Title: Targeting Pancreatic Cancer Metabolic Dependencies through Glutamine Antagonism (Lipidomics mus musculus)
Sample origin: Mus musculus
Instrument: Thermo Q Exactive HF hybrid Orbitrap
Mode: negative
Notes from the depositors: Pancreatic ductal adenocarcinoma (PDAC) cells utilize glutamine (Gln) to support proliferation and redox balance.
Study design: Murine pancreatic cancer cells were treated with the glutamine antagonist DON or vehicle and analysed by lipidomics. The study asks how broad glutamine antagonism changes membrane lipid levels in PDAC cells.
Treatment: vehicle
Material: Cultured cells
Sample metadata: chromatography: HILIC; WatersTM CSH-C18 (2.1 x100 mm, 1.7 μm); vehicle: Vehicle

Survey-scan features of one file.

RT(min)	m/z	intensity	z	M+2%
10.39	847.5358	9.8e3	1	-
10.39	746.5358	9.4e3	1	-
10.42	911.5675	3.8e4	1	15
10.42	762.5305	2.2e4	1	-
10.42	844.5336	9.8e3	1	-
10.42	858.5495	9.4e3	1	-
10.44	967.5550	3.8e4	1	16
10.44	864.5778	2.6e4	1	16
10.44	1049.5587	1.4e4	1	17
10.44	943.5097	9.7e3	-	-
10.44	970.5299	7.4e3	1	-
10.46	553.8755	2.3e4	-	-
10.46	422.9323	1.8e4	-	-
10.46	539.8598	9.3e3	-	-
10.46	651.9134	8.2e3	-	-
10.46	1035.5432	7.4e3	1	-
10.48	815.5657	3.9e4	1	-
10.48	856.5127	3.3e4	1	15
10.48	686.4778	2.3e4	-	-
10.48	857.5565	1.1e4	-	-
10.48	387.0265	9.5e3	-	-
10.50	938.5158	1.3e4	1	17
10.50	761.5831	1.3e4	-	-
10.57	869.5571	1.8e4	1	-
10.61	818.5937	6.7e3	1	-
10.65	903.5238	1.2e4	1	-
10.68	553.8754	2.9e4	-	-
10.68	873.5517	2.9e4	1	16
10.68	999.5430	2.5e4	1	20
10.68	893.4948	2.0e4	1	33
10.68	985.5269	1.3e4	1	-
10.68	955.4851	1.1e4	1	-
10.68	598.8944	1.1e4	-	-
10.68	816.5388	9.3e3	1	-
10.68	1081.5447	7.9e3	1	-
10.68	975.4981	7.2e3	1	42
10.68	469.8540	6.4e3	-	-
10.70	734.5357	1.4e4	1	-
10.70	1067.5293	8.4e3	1	-
10.70	830.5547	7.4e3	1	-
